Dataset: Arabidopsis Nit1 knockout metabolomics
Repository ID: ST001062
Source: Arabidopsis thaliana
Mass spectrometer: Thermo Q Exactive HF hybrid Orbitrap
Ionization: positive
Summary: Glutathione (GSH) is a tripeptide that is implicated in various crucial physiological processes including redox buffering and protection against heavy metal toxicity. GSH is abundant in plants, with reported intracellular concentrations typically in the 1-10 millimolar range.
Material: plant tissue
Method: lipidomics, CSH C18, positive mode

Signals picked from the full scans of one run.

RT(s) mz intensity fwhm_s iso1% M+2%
156 348.3112 6.7e6 3 20 3
156 638.4398 9.3e6 3 35 8
158 601.4254 4.4e7 3 43 9
158 784.4764 9.8e6 4 47 13
160 583.4150 5.0e6 5 45 10
167 149.0235 8.0e6 6 - -
169 149.0235 7.8e6 2 - -
170 228.1961 4.3e6 3 13 -
172 379.2822 5.0e6 4 24 3
173 601.4258 5.7e7 2 43 10
173 583.4150 4.6e6 3 47 -
174 149.0235 1.1e7 6 - -
176 785.4816 6.3e6 5 - -
178 828.5395 2.8e7 3 47 14
178 601.4258 1.0e8 2 44 10
178 583.4149 7.9e6 3 44 9
179 783.4663 1.2e7 3 49 -
179 228.1961 6.8e6 3 12 -
179 1154.0041 3.9e6 2 192 -
180 367.2822 2.0e7 2 20 3
180 345.3003 4.2e6 2 21 -
182 786.4922 5.7e7 2 45 12
182 808.4743 9.4e6 2 43 12
182 783.4664 9.4e6 2 47 -
184 601.4258 6.7e7 2 44 10
184 583.4151 6.8e6 5 45 -
185 311.2372 4.6e6 2 23 -
186 785.4815 6.4e6 5 - -
186 455.3349 4.9e6 3 28 4
187 585.4310 1.1e7 2 45 9
187 284.2952 1.1e7 2 18 -
187 301.1413 3.9e6 4 16 3
189 381.3003 2.4e7 2 25 4
190 416.3374 2.4e8 2 25 4
190 421.2926 1.6e8 3 26 4
190 339.2898 1.9e7 2 23 3
190 399.3109 8.6e6 3 27 4
190 485.3607 5.7e6 2 33 -
190 819.5968 5.1e6 2 51 14
190 437.2668 3.6e6 3 25 4
190 1148.6727 9.0e6 2 186 -
190 444.3687 3.6e6 3 - -
191 804.5398 2.2e7 2 48 13
192 141.0006 3.6e6 13 - -
192 601.4259 6.5e7 3 44 10
193 796.5495 4.2e6 4 45 -
193 786.4848 4.0e6 4 39 -
194 585.4308 5.3e6 2 40 7
195 784.4743 1.4e7 2 59 -
195 130.1592 1.1e7 40 - -
195 762.4926 1.2e8 2 42 11
195 149.0235 2.4e7 13 - -
195 1071.5689 7.8e6 2 202 -
195 813.5131 6.2e6 4 50 14
196 794.5339 4.1e6 3 49 -
196 381.2979 5.9e8 3 23 3
196 359.3159 1.3e8 2 23 3
196 376.3427 1.2e8 2 24 3
196 739.6069 3.9e7 2 48 11
196 341.3053 2.9e7 2 23 3
196 600.4178 7.3e6 3 - -
196 397.2717 6.0e6 2 24 8
196 824.5526 5.2e6 2 48 15
196 267.2685 4.7e6 2 19 -
196 611.4676 4.2e6 3 42 8
196 808.5579 3.8e6 3 49 10
197 780.5263 7.6e6 2 46 12
198 788.5082 7.7e6 2 46 15
198 736.4926 5.4e6 2 46 13
198 149.0235 1.9e7 8 - -
198 811.4978 6.3e6 2 52 -
199 585.4308 6.4e6 2 38 10
199 817.4721 5.6e6 2 47 14
201 301.1413 5.1e6 7 - -
206 789.5132 1.1e7 2 50 16
207 391.2846 4.4e8 2 27 4
207 551.4255 4.1e8 2 42 9
207 149.0235 7.6e7 2 8 -
207 279.1594 3.7e7 35 16 -
207 568.4275 2.8e7 2 - -
207 569.4337 2.3e7 2 33 6
207 567.4203 9.8e6 2 - -
207 533.4144 4.9e6 2 43 -
207 784.5579 4.5e6 2 42 14
207 137.8536 4.2e6 2 - -
207 613.4259 1.3e7 2 40 9
207 478.3896 1.0e7 2 34 6
207 413.2665 8.3e6 3 29 5
207 436.3424 7.7e6 3 29 6
207 585.4310 5.1e6 2 38 9
208 591.4175 3.9e6 3 44 -
209 371.3161 1.6e7 2 25 3
209 388.3427 4.7e6 2 24 -
209 636.4608 6.0e6 2 38 7
210 856.5254 8.0e7 2 50 18
210 338.3421 8.4e6 3 23 -
210 872.5294 8.1e6 2 52 18
210 595.4728 7.6e6 2 45 10
210 808.5566 6.8e6 2 50 19
210 861.4805 4.4e6 3 49 19
211 186.0583 1.2e7 35 7 -
211 782.4992 9.3e6 2 43 12
211 205.0862 5.4e6 56 12 -
211 796.5498 4.4e6 3 48 -
211 593.4574 4.4e6 2 43 -
211 736.5009 3.1e7 2 45 93
211 741.4560 2.2e7 2 43 12
211 760.4897 8.0e6 2 48 9
213 772.4896 5.7e6 2 46 12
213 149.0235 1.7e7 2 - -
214 750.5077 9.0e7 2 46 13
215 926.5852 2.6e8 3 54 17
215 585.4519 3.0e7 3 41 10
215 931.5397 1.0e8 3 54 16
215 149.0235 2.3e7 5 - -
215 828.5391 4.4e6 2 43 14
215 790.5237 1.3e7 2 45 11
217 784.5136 6.6e6 2 48 13
217 774.5655 3.6e6 2 45 12
218 845.5035 4.3e6 3 53 16
218 351.2687 1.0e7 2 26 4
218 312.3265 4.6e6 2 23 -
219 767.4716 1.0e7 3 49 15
219 762.5164 4.2e6 3 45 -
219 301.1413 3.8e6 5 16 2
221 338.3421 2.2e7 2 23 3
221 755.4716 2.2e7 2 44 13
221 431.1793 8.8e6 2 27 3
221 772.5498 3.8e6 3 49 -
221 750.5163 1.2e7 2 46 12
221 820.5501 5.9e6 2 46 20
221 774.5653 4.7e6 2 41 -
221 410.7785 3.9e6 2 39 -
222 791.5290 5.5e6 3 46 12
222 761.4976 1.1e7 2 42 10
222 783.4797 5.2e6 2 47 12
222 778.5234 4.0e6 2 45 10
224 764.5241 8.4e6 3 45 13
224 945.5558 5.1e6 2 55 20
224 130.1592 1.2e7 35 10 -
224 231.1164 1.1e7 71 11 6
224 429.3732 1.0e7 2 31 5
224 141.0006 3.8e6 32 - -
225 149.0236 2.0e7 7 - -
225 858.5414 1.1e7 2 48 18
225 568.4282 8.3e6 4 41 11
225 874.5452 5.6e6 2 53 17
225 597.4885 5.0e6 2 39 10
225 551.4256 2.0e7 4 42 9
226 740.5237 1.8e7 2 44 13
226 377.2843 1.1e7 3 27 4
226 762.5071 8.4e6 2 45 -
227 738.5164 8.5e6 2 48 -
228 743.4717 1.5e7 3 45 14
229 774.5052 7.3e6 2 47 13
230 752.5236 9.6e7 2 46 12
230 933.5556 4.6e7 2 56 17
230 419.3160 7.1e6 8 29 -
231 928.6004 5.1e7 2 56 18
231 587.4662 5.5e6 1 41 8
232 769.4856 3.7e7 4 46 14
232 792.5632 4.5e6 4 57 -
232 791.5405 3.5e6 4 - -
233 729.4928 4.9e6 3 50 -
233 585.4518 5.5e8 3 40 9
233 335.2582 5.4e7 3 20 2
233 307.2269 4.0e7 3 19 -
233 747.5046 1.9e7 3 36 13
233 146.3599 4.9e6 3 - -
233 764.5320 3.7e9 3 47 13
233 191.1293 3.7e7 3 13 -
233 567.4412 2.9e7 3 40 7
233 191.1349 2.6e7 3 12 -
233 191.3798 1.8e7 3 - -
233 191.3854 1.2e7 3 - -
233 602.4770 4.2e6 3 - -
233 146.3637 3.6e6 3 - -
234 551.4254 3.6e7 2 39 11
235 778.5389 2.0e9 2 49 13
235 194.6311 2.1e7 2 12 -
235 194.6368 1.3e7 2 12 -
235 194.8818 9.7e6 2 - -
235 194.8875 6.0e6 2 - -
237 954.6161 8.1e8 3 56 18
237 613.4831 9.7e7 3 42 9
237 238.6494 8.3e6 3 18 -
237 238.6572 5.4e6 3 15 -
237 238.9001 4.7e6 3 - -
237 595.4729 4.6e6 3 47 -
237 959.5711 1.8e7 3 61 19
237 149.0235 1.0e7 4 - -
238 822.5657 5.5e6 3 54 -
238 834.5405 1.2e8 2 47 16
239 934.6419 5.9e6 2 55 19
239 760.5133 6.6e8 3 44 11
239 571.4728 4.9e8 3 40 -
239 743.4870 1.6e8 3 44 11
239 740.5239 1.1e7 2 49 12
239 788.5452 7.4e6 4 45 -
239 190.1247 6.8e6 3 - -
239 574.4832 6.4e6 1 - -
239 397.3832 5.3e6 3 28 -
239 142.8654 4.9e6 3 - -
239 594.4736 4.9e6 3 - -
239 190.1303 4.5e6 3 - -
241 573.4844 5.9e7 4 37 8
241 850.5451 4.7e7 2 45 15
241 833.5186 2.3e7 2 - -
241 818.5554 9.0e6 2 48 -
241 765.4710 4.0e6 6 48 16
242 736.4926 1.5e8 2 45 11
242 766.5385 2.7e7 2 44 13
242 939.5493 1.1e7 6 76 45
242 734.5215 9.3e6 2 42 -
242 784.5495 3.8e6 4 46 15
243 728.5236 3.6e7 2 44 10
244 391.2846 5.9e6 17 26 -
244 205.0862 4.4e6 16 - -
244 904.6002 3.5e6 3 56 16
244 149.0235 1.8e7 8 - -
244 769.4870 6.6e6 5 49 15
244 909.5564 6.2e6 2 52 15
244 820.5496 4.0e6 3 54 -
245 783.5027 5.8e6 3 48 13
245 186.0583 1.2e7 11 - -
245 758.4983 5.7e6 3 47 -
246 130.1592 1.3e7 13 9 -
246 745.4872 1.3e7 3 42 12
246 740.5313 7.1e6 5 46 22
246 279.1594 2.6e7 16 18 -
247 149.0235 1.8e7 3 10 -
248 935.5715 3.9e6 2 52 21
248 141.0005 3.9e6 27 - -
249 728.5236 5.4e7 3 46 11
249 767.4850 6.5e6 4 40 -
249 790.5583 6.3e6 3 46 24
250 762.5288 2.8e8 3 44 13
250 573.4884 2.2e8 3 41 8
250 754.5393 1.8e8 4 47 12
250 745.5028 6.6e7 3 44 12
250 930.6159 2.0e7 3 54 17
252 794.5788 6.8e6 3 57 -
252 766.5475 7.1e8 3 47 13
252 587.4674 9.9e7 2 41 9
252 771.5019 5.9e7 2 46 14
252 570.5097 1.1e7 2 40 9
252 335.2582 9.3e6 3 21 -
252 569.4570 7.9e6 2 47 -
252 191.6332 7.1e6 3 - -
252 309.2425 6.2e6 2 22 -
252 191.6389 4.7e6 3 14 -
252 749.5195 4.3e6 3 38 12
252 793.5588 4.2e6 3 - -
253 732.5627 5.7e7 2 44 11
253 337.2738 4.5e6 2 - -
253 802.5351 1.0e7 3 49 -
254 780.5551 2.9e9 3 48 13
254 195.1351 3.1e7 3 12 -
254 195.1409 2.0e7 3 12 -
254 195.3857 1.5e7 3 - -
254 195.3915 9.2e6 3 - -
254 184.0735 4.2e6 3 - -
254 257.2112 3.7e6 3 16 -
255 474.4158 1.1e7 3 34 -
256 956.6313 1.2e8 2 53 18
256 961.5881 3.6e6 2 - -
257 798.5203 1.5e7 5 - -
257 712.4935 5.1e6 4 45 -
258 792.5633 2.5e9 3 49 14
258 613.4831 3.6e8 3 43 10
258 335.2582 4.5e7 3 24 3
258 198.1371 2.5e7 4 14 -
258 198.1430 1.8e7 3 13 -
258 595.4723 1.8e7 3 38 -
258 836.5563 1.6e7 4 54 16
258 198.3876 1.2e7 4 - -
258 775.5372 1.0e7 3 56 16
258 198.3935 8.6e6 3 - -
259 819.5723 5.0e6 5 - -
259 799.5253 4.1e6 5 - -
259 573.4882 1.4e8 2 38 -
259 742.5392 4.4e7 3 42 12
259 745.5024 3.8e7 3 42 12
259 797.5176 3.4e7 5 - -
260 762.5287 1.5e8 3 43 13
260 575.5038 9.6e7 3 39 8
260 852.5604 7.2e7 3 50 13
260 835.5339 3.5e7 3 46 14
260 820.5958 1.3e7 5 59 16
260 391.2847 7.7e6 15 25 -
260 850.5973 5.3e6 3 - -
260 767.4844 3.9e6 2 34 -
262 806.5700 3.8e7 3 53 14
262 738.5081 4.9e8 2 45 12
262 982.6471 2.8e7 3 62 24
262 768.5544 1.9e7 4 52 12
262 184.6235 5.0e6 2 - -
262 752.5228 4.5e6 3 36 -
263 816.5167 5.6e6 3 52 16
263 754.5396 1.3e7 3 47 14
264 730.5395 3.6e7 3 42 11
264 987.6026 1.1e7 3 60 19
264 760.4883 4.1e6 3 39 12
264 822.5654 5.6e6 3 41 12
266 186.0583 1.2e7 13 - -
266 760.5161 4.8e6 3 44 -
267 130.1592 1.3e7 20 - -
267 747.5036 8.2e6 2 43 13
267 742.5476 3.9e6 4 45 12
268 279.1594 2.8e7 16 18 -
268 149.0235 2.0e7 13 8 1
268 205.0862 4.9e6 15 15 -
268 141.0006 4.1e6 39 6 5
269 730.5392 1.7e7 3 44 12
270 872.6020 1.1e7 2 57 17
270 846.5865 1.2e7 3 49 38
270 794.5704 9.4e6 3 48 13
270 602.4786 6.7e6 3 39 9
271 764.5443 1.8e8 3 43 11
271 575.5041 1.6e8 3 40 9
271 747.5184 4.8e7 3 43 11
271 769.5002 7.5e6 4 - -
271 792.5710 6.9e6 3 50 -
271 149.0235 1.9e7 2 - -
273 773.5176 1.9e7 2 48 13
273 742.5474 7.7e6 3 43 12
274 778.5369 6.2e6 3 50 -
274 768.5619 1.1e8 4 47 13
274 189.1351 1.9e7 3 - -
274 589.4832 1.2e7 4 35 -
274 189.3857 8.4e6 3 - -
274 756.5548 1.8e9 3 46 12
274 189.1406 1.3e7 3 - -
274 189.3913 5.2e6 4 - -
276 313.2739 4.8e6 3 25 -
276 335.2583 4.7e6 4 25 -
276 184.0735 3.6e6 5 - -
276 782.5705 1.4e9 5 48 14
276 932.6314 2.1e8 3 51 16
276 591.4988 2.0e7 3 36 11
276 195.6390 1.4e7 5 12 -
276 195.6448 9.6e6 5 - -
276 195.8896 6.9e6 5 - -
276 195.8954 4.5e6 5 - -
277 812.5558 4.0e6 3 41 -
277 937.5864 3.9e6 3 59 -
279 804.5525 4.8e6 4 48 -
279 794.5784 2.7e8 3 49 14
279 615.4989 3.6e7 3 39 12
279 958.6473 2.6e7 3 57 21
280 549.4884 3.2e7 3 36 7
280 738.5286 2.2e7 3 40 -
280 721.5025 7.8e6 3 42 9
281 716.5680 4.2e7 3 44 11
281 744.5549 3.5e7 3 42 11
281 799.5336 2.1e7 4 48 15
281 554.5149 6.1e6 3 31 6
281 822.6107 4.0e6 3 61 17
281 838.5716 5.6e6 3 53 20
283 698.5002 1.1e7 2 46 12
284 714.5081 4.7e8 3 43 11
284 808.5861 8.2e7 3 50 13
284 764.5444 2.6e7 3 42 13
284 575.5040 2.4e7 3 41 -
284 747.5183 6.9e6 3 44 14
284 728.5235 5.6e6 3 46 10
284 178.6236 4.8e6 3 - -
285 740.5237 3.3e8 3 45 12
285 984.6631 4.7e6 3 61 20
287 770.5701 1.2e7 4 50 13
287 820.5946 1.6e7 3 53 14
287 784.5475 5.8e6 3 44 12
287 762.5050 5.6e6 3 44 -
287 392.7783 4.6e6 3 52 -
287 149.0235 2.0e7 11 - -
287 399.3626 1.9e7 3 29 5
287 825.5497 1.4e7 3 50 15
289 787.5339 3.7e6 2 47 12
289 905.5076 6.0e6 4 81 43
292 551.5043 2.5e7 3 39 8
292 740.5462 1.7e7 3 42 11
292 723.5187 5.5e6 3 44 11
292 770.5707 4.0e7 4 46 12
292 149.0236 1.9e7 4 - -
292 745.5004 6.1e6 3 41 12
292 766.5384 4.2e6 2 48 -
293 951.6030 8.0e6 3 52 18
293 946.6476 5.5e6 3 59 24
294 732.5553 6.8e7 4 44 11
294 796.5864 2.3e7 4 48 13
294 149.0236 2.2e7 2 8 -
294 186.0584 1.2e7 12 - -
294 391.2847 8.0e6 18 - -
294 280.1628 6.0e6 19 - -
294 205.0862 5.9e6 19 13 -
294 554.5151 5.7e6 3 33 6
294 850.5972 5.4e6 3 48 12
294 603.5355 4.5e6 3 39 7
295 577.5198 6.8e7 3 41 10
295 766.5602 6.1e7 3 44 12
